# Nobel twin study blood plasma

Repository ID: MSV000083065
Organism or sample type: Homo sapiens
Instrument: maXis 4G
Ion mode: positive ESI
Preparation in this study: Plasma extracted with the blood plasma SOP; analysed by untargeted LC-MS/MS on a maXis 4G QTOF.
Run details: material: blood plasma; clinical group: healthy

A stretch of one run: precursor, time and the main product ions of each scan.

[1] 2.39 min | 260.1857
260.188:100 85.028:15 144.101:9 241.103:5 223.054:4 201.110:3 103.077:3 109.105:3 99.078:2 217.994:2

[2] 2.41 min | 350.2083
350.210:100 216.121:46 123.116:35 202.107:34 143.093:24 188.066:22 159.087:21 145.054:20 173.001:19 180.011:19

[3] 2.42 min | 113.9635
113.965:100 97.066:14 100.942:12

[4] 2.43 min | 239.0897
239.092:100 209.135:15 169.986:14 95.013:13 184.967:13 118.067:12 110.974:12 163.074:11 209.040:11 137.056:10

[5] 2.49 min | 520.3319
503.311:100 520.326:79 133.086:60 498.501:37 508.507:35 434.967:32 183.063:26 177.101:25 504.312:24 388.081:24

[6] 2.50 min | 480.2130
480.210:100 282.117:15 330.133:14 357.158:14 303.189:13 381.930:13 477.228:13 478.217:13 285.118:12 326.010:12

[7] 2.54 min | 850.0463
807.997:100 850.040:60 809.032:22 709.053:12 447.199:11 676.991:11 474.227:10 214.912:10 407.814:10 237.063:9

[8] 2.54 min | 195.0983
195.098:100 115.901:38 138.062:35 135.048:28 153.057:26 167.091:26 141.973:25 98.985:21 180.957:19 177.008:15

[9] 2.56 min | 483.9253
159.094:100 86.097:98 132.101:74 157.112:36 130.064:26 166.097:21 239.116:20 367.135:20 327.077:20 347.702:20

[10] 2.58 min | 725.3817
725.386:100 559.777:18 684.350:17 86.098:16 292.988:14 395.215:13 560.843:13 287.175:12 309.679:12 420.954:12

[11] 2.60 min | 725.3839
725.380:100 480.309:39 484.716:28 448.077:26 487.178:25 395.212:24 537.462:24 545.573:24 254.166:24 394.224:24

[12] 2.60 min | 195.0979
195.096:100 125.033:47 134.087:45 138.060:42 128.051:37 137.096:37 169.083:36 113.963:34 155.964:31 134.940:30

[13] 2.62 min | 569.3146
569.312:100 132.103:14 173.128:10 455.772:8 201.136:7 433.942:7 294.151:7 268.030:6 192.074:6 373.941:6

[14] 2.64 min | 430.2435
216.123:100 159.068:39 115.040:34 317.028:16 414.186:16 193.126:14 357.036:13 387.194:13 77.095:12 123.122:12

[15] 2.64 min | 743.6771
743.680:100 120.080:28 737.992:23 680.343:20 731.987:19 240.130:16 230.072:14 497.207:14 136.082:13 383.163:13

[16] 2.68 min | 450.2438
86.096:100 199.086:24 337.207:24 407.710:22 255.107:21 306.846:21 171.059:20 193.037:20 168.916:19 274.137:19

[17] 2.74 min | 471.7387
86.096:100 132.101:63 296.151:43 245.183:40 325.137:21 324.149:19 306.116:18 159.090:14 160.095:13 227.085:12

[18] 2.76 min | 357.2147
357.216:100 250.154:53 216.120:42 143.093:40 123.114:24 115.038:17 159.060:11 202.106:11 355.213:5 156.034:5

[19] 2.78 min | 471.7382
86.097:100 132.101:61 397.185:24 245.187:17 324.147:10 350.149:9 296.150:9 406.192:7 169.075:6 110.073:6

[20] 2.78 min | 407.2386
287.197:100 128.105:64 407.236:64 323.198:26 288.202:23 245.184:21 347.050:15 146.120:15 175.074:15 210.108:14

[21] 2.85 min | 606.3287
606.328:100 407.250:28 225.171:19 130.060:15 486.475:12 397.198:11 409.869:10 488.999:10 481.971:10 200.150:10

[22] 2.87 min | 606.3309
606.328:100 484.236:35 159.092:28 396.197:26 288.123:21 361.688:19 297.675:19 270.997:18 136.912:17 164.082:16

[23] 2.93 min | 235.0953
235.095:100 193.082:24 163.110:22 229.963:18 143.072:17 168.007:15 185.008:15 125.029:14 216.175:14 194.975:12

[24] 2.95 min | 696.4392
696.432:100 89.060:42 679.410:35 456.759:34 204.089:30 289.962:30 340.046:29 393.918:29 494.023:28 485.320:25

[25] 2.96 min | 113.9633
113.964:100 100.944:5 85.999:4

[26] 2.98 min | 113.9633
113.965:100 89.028:17 86.995:12 107.949:11 109.040:5

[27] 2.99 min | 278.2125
278.213:100 260.202:42 121.065:14 215.147:11 120.081:10 163.102:9 261.227:8 165.006:8 172.040:7 209.032:7

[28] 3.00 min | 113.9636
113.964:100 100.034:11 90.937:4

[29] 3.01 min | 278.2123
278.213:100 260.201:65 215.142:24 121.065:11 253.085:8 261.211:7 152.145:7 109.148:6 97.100:6 122.104:6

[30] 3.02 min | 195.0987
195.098:100 171.017:36 154.966:31 135.042:23 138.069:23 165.080:21 178.075:20 151.097:19 155.970:18 178.996:17

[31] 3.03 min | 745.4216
745.415:100 89.062:8 742.445:6 645.844:6 85.026:6 575.895:5 408.988:5 601.681:5 621.039:4 358.934:4

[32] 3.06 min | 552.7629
86.095:100 526.997:70 132.100:40 245.182:36 498.499:29 519.503:28 153.098:25 173.128:25 152.080:25 421.670:24

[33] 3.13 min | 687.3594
687.358:100 130.067:33 439.224:22 208.138:16 627.846:15 425.217:15 278.079:13 609.837:13 580.969:13 159.099:13

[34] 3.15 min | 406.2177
406.222:100 304.201:17 188.108:16 314.002:16 163.114:15 231.037:14 245.179:13 133.103:11 311.175:11 393.219:11

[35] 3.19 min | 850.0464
808.006:100 809.002:16 340.930:12 571.514:11 543.940:10 844.682:10 400.907:9 742.042:9 785.404:9 655.996:8

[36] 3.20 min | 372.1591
176.082:100 372.155:54 330.041:15 325.126:11 169.005:11 148.046:10 320.893:10 201.106:9 224.980:9 147.081:9

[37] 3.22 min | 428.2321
428.233:100 166.085:14 267.011:11 355.190:11 237.111:10 246.924:10 177.114:10 422.989:9 417.745:9 382.672:9

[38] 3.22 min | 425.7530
423.241:100 133.088:92 417.240:74 405.066:55 265.166:54 191.069:43 263.908:43 423.107:43 154.996:42 179.077:42

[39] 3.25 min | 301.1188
301.122:100 255.114:98 227.083:41 210.093:27 241.096:22 283.110:22 211.085:18 295.893:17 299.305:16 227.122:16

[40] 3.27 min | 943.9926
943.988:100 629.800:13 810.023:12 521.184:10 149.024:9 368.056:9 362.942:8 588.074:8 601.732:8 197.079:8

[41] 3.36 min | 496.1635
496.169:100 320.132:42 303.193:26 321.136:19 322.201:9 235.040:9 239.176:9 174.067:9 169.032:8 117.068:7

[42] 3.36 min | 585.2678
299.141:100 585.276:100 285.124:68 583.249:54 287.139:33 284.120:23 212.093:23 301.155:21 300.143:20 239.117:19

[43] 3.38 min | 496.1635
496.161:100 320.134:54 207.046:19 233.030:19 202.065:18 203.022:18 218.003:16 259.039:14 236.040:12 174.070:10

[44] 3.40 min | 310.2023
310.203:100 85.027:36 121.093:13 149.119:12 252.128:11 292.128:11 205.073:11 285.073:10 251.169:10 308.183:10

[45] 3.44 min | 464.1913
464.188:100 288.160:57 203.070:51 137.059:30 175.041:16 288.068:10 112.079:9 261.965:9 145.061:8 197.230:8

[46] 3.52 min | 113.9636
113.964:100 90.945:30

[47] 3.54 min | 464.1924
464.194:100 288.161:98 203.070:82 289.164:36 137.060:11 330.162:11 290.168:10 300.156:10 310.059:8 313.014:8

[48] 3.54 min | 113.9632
113.964:100 90.949:12 98.067:11 95.010:9

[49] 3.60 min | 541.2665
365.235:100 347.220:83 507.503:75 329.213:57 538.294:52 498.506:47 348.228:43 251.179:37 141.018:29 243.176:29

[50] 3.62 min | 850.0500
807.997:100 404.158:15 653.427:11 809.005:10 518.286:10 684.031:10 137.989:9 149.018:9 601.390:9 680.633:9

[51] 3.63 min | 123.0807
123.082:100 79.054:18 113.963:13 121.033:5

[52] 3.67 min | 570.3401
570.338:100 184.073:69 104.108:23 140.071:20 337.099:19 124.999:15 416.966:15 519.505:14 389.234:14 377.083:14

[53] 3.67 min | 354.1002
354.103:100 274.143:62 189.053:43 133.065:18 123.045:15 347.080:13 190.053:11 303.186:10 115.076:9 163.107:9

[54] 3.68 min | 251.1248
251.128:100 208.980:28 159.987:22 193.087:15 203.034:14 162.972:12 199.117:12 233.980:11 80.952:10 158.985:9

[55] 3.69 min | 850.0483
808.005:100 850.048:31 675.990:23 635.967:16 809.012:13 695.972:12 563.977:12 357.225:9 185.080:9 241.970:9

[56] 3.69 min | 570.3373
570.343:100 184.073:66 412.221:26 567.288:15 104.106:13 491.884:13 475.251:13 439.937:13 83.022:12 552.348:12

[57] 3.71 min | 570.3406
184.073:100 570.344:64 104.106:37 546.767:25 254.145:17 258.114:16 463.154:14 203.146:13 228.035:13 405.201:13

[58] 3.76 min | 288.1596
201.053:100 288.161:61 137.060:31 85.029:22 203.072:20 204.075:15 229.150:14 86.099:13 143.094:12 247.976:12

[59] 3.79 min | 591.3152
591.315:100 343.165:71 344.167:53 184.077:29 589.256:20 434.954:20 274.178:18 305.143:18 508.010:18 512.928:18

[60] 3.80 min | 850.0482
808.001:100 227.925:35 850.045:26 808.989:16 288.043:14 586.525:14 488.139:14 165.009:13 248.915:13 669.637:12

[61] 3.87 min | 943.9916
943.987:100 756.301:11 712.007:11 183.034:10 297.046:10 463.178:9 755.056:9 356.921:9 215.081:9 776.114:9

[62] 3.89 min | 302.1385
302.141:100 201.056:95 171.044:32 243.106:12 202.059:10 213.964:10 271.834:9 208.820:8 179.144:8 246.084:8

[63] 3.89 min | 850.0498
807.992:100 808.988:10 582.861:9 375.159:8 654.758:7 101.064:7 104.108:7 130.074:7 316.927:7 675.987:7

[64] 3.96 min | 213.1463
213.147:100 131.929:47 195.139:30 194.010:29 155.108:25 137.133:24 195.016:24 153.133:17 143.996:15 115.074:14

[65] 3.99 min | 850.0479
808.002:100 816.268:15 850.038:12 154.999:12 809.003:11 779.221:10 227.925:10 370.977:10 481.398:9 192.998:8

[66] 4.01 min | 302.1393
302.140:100 201.055:89 171.044:16 135.044:10 202.062:9 115.074:7 232.991:7 173.058:6 143.049:6 215.027:5

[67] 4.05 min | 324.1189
217.084:100 284.028:94 287.215:87 265.059:83 165.094:81 243.957:79 281.009:79 228.122:77 266.075:77 171.994:73

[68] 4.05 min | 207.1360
207.135:100 156.064:21 164.116:18 124.991:13 80.947:12 163.102:11 170.937:11 136.075:10 107.928:10 132.090:10

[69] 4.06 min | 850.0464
808.004:100 809.004:16 850.039:12 384.131:6 235.098:6 705.975:6 394.155:6 435.246:5 520.955:5 676.996:5

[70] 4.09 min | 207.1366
207.136:100 97.029:14 130.065:12 159.975:10 185.992:9 164.126:9 170.023:9 183.035:9 160.032:8 180.064:8

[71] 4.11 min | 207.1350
207.136:100 167.034:16 184.973:15 97.066:15 177.983:13 130.067:11 165.054:10 150.040:9 84.963:8 125.986:8

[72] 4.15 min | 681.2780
429.170:100 299.138:89 430.170:16 369.162:14 681.283:14 300.153:13 152.070:12 257.124:12 323.137:12 225.097:11

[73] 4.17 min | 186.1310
163.115:100 125.130:23 182.129:23 164.060:23 146.054:22 154.030:22 159.974:21 123.116:18 155.010:18 181.042:18

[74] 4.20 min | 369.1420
337.117:100 369.145:50 367.207:20 246.996:14 307.197:13 151.080:13 128.069:12 259.027:12 197.142:11 326.957:11

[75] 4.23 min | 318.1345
201.055:100 318.134:25 171.044:15 115.054:11 202.056:7 257.249:6 275.109:6 187.017:5 143.085:4 269.067:4

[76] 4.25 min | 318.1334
201.056:100 202.058:17 318.136:17 173.059:7 115.055:7 143.050:6 171.043:3

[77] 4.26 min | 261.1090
163.033:100 82.944:92 199.077:82 221.029:78 137.095:72 163.152:66 107.085:64 241.080:64 218.971:62 200.926:56

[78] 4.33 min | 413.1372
142.937:100 213.164:16 411.094:13 132.084:12 332.092:11 159.108:11 95.082:10 137.094:10 330.953:10 273.217:10

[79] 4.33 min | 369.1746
253.197:100 351.161:33 271.204:27 213.164:25 197.134:22 133.100:21 157.103:9 155.089:8 171.118:7 199.170:7

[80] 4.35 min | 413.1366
142.938:100 144.936:14 254.197:13 119.087:13 177.953:10 197.132:9 195.096:8 254.118:8 127.144:8 253.195:8

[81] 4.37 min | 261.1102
261.109:100 194.998:12 196.024:10 165.078:9 88.075:9 228.990:8 149.014:8 208.079:8 210.100:8 161.134:8

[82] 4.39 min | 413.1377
142.938:100 413.136:23 357.230:23 352.180:19 236.001:16 322.222:16 184.191:16 296.186:16 264.115:15 344.956:15

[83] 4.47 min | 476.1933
300.161:100 187.077:24 301.158:23 215.070:17 112.075:15 476.190:13 169.064:12 182.163:8 378.188:7 237.182:7

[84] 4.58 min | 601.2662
299.138:100 184.074:67 582.324:50 564.318:32 301.156:30 300.152:27 303.131:24 104.110:22 598.318:20 367.234:16

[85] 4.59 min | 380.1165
380.120:100 300.159:56 215.070:37 114.957:20 344.113:19 347.145:17 173.061:16 295.027:16 256.017:15 301.161:15

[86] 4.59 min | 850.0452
807.998:100 850.052:31 675.972:13 208.961:10 809.014:10 299.930:9 430.945:9 205.112:9 234.959:9 547.085:9

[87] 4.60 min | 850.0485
808.002:100 842.869:13 337.947:12 104.103:11 675.985:11 214.043:11 158.142:10 536.824:10 254.969:9 391.937:9

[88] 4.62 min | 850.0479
808.016:100 809.002:30 277.125:22 319.943:17 648.135:16 589.741:15 742.980:15 751.704:15 387.013:14 846.291:14

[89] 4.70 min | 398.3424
398.341:100 360.089:10 195.177:7 85.100:7 199.150:7 335.224:7 319.204:6 360.029:6 265.075:6 289.093:6

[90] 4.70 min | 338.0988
338.102:100 204.119:13 277.184:12 299.123:11 199.136:10 233.117:9 202.108:8 261.145:8 315.210:8 297.103:7

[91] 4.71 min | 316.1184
201.055:100 171.043:15 202.056:11 173.060:10 316.117:7 115.053:4 159.040:4 135.045:4 214.927:4 283.169:4

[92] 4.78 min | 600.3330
184.072:100 582.316:31 564.321:30 104.106:28 566.323:24 584.315:21 583.323:16 575.300:12 371.188:10 421.297:10

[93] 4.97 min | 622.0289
622.027:100 403.179:32 579.217:14 385.171:13 540.007:10 475.998:9 404.182:5 580.206:5 289.942:4 331.954:4

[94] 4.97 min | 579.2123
403.177:100 385.168:46 421.191:42 184.073:30 579.209:26 386.174:24 104.108:18 404.184:15 221.084:15 367.156:12

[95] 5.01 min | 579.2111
184.074:100 403.184:69 421.191:40 558.319:37 579.215:35 385.165:28 389.172:27 221.087:26 402.322:25 499.196:21

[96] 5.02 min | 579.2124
184.075:100 403.185:98 385.165:34 576.339:29 579.219:29 105.109:24 357.156:20 211.060:18 368.185:18 522.055:18

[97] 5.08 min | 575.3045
184.073:100 558.312:39 540.323:24 408.187:21 259.276:21 124.998:20 363.042:20 97.102:18 199.983:18 220.115:18

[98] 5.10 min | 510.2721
334.238:100 335.241:38 86.097:7 184.072:6 123.043:5 87.099:5 253.307:3

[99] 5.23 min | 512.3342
512.331:100 184.073:63 135.079:18 174.975:17 131.067:16 427.215:16 465.306:16 453.156:15 234.119:14 185.074:14

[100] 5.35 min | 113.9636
113.963:100 90.948:10

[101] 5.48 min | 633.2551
633.258:100 299.140:63 239.117:17 427.149:16 253.131:14 211.125:14 225.104:12 271.142:11 160.072:10 474.726:10

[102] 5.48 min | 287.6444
104.106:100 279.138:87 240.100:74 198.969:73 136.928:63 184.076:58 93.069:55 124.997:53 210.968:52 167.047:52

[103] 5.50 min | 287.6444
279.142:100 184.072:89 104.107:80 93.070:60 162.947:52 125.001:40 118.920:33 180.959:32 279.211:30 240.099:28

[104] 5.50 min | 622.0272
622.029:100 104.107:12 540.002:12 212.920:9 620.304:7 245.942:6 352.943:6 541.015:6 475.997:6 274.927:5

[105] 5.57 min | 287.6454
184.072:100 104.109:60 162.945:53 95.084:39 220.938:39 99.042:33 139.029:30 241.111:30 282.023:30 253.182:28

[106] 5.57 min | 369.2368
369.238:100 367.253:40 147.123:21 352.143:18 220.136:17 191.176:15 261.146:15 352.230:14 98.069:13 238.968:13

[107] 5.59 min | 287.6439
240.105:100 104.106:99 184.069:83 158.037:64 118.920:53 180.960:48 185.081:41 113.971:38 221.132:36 121.102:33

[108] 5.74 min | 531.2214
531.220:100 355.191:30 309.180:18 184.073:15 308.126:4 357.201:4 258.052:3 485.207:3 465.232:3 417.187:2

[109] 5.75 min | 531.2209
531.222:100 184.072:21 355.187:16 104.104:9 309.182:7 356.193:5 485.213:4 243.096:3 513.755:3 325.147:3

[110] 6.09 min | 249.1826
249.184:100 124.088:9 247.082:7 179.066:6 227.099:6 162.972:6 215.188:5 225.151:5 123.084:5 207.008:4

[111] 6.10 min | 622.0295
622.028:100 540.010:12 254.923:6 290.934:5 331.947:4 229.924:4 455.978:3 250.915:3 265.938:3 519.996:3

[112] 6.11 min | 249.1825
249.184:100 223.010:8 247.167:6 123.116:5 160.881:4 206.141:4 184.968:3

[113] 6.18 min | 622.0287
622.027:100 437.194:23 245.937:8 540.005:7 559.010:6 309.947:6 332.943:6 284.131:5 219.197:5 475.991:5

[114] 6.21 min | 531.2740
119.084:100 133.066:17 120.088:11 437.187:10 415.208:9 531.271:9 263.124:8 111.049:7 134.066:7 463.019:6

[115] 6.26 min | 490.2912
490.297:100 431.212:59 285.241:58 184.074:54 146.981:41 179.142:23 86.097:22 348.047:21 126.995:21 474.307:21

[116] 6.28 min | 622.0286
622.031:100 540.006:13 413.983:6 186.967:5 265.946:5 351.960:4 558.030:4 349.962:4 245.947:4 430.380:4

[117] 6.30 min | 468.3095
184.072:100 468.304:57 188.122:22 285.247:22 257.021:20 312.058:19 346.906:17 239.236:17 166.078:16 203.110:16

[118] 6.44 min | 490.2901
490.295:100 431.218:56 104.106:54 184.074:53 146.982:24 86.093:18 450.286:13 148.088:12 243.941:12 458.294:12
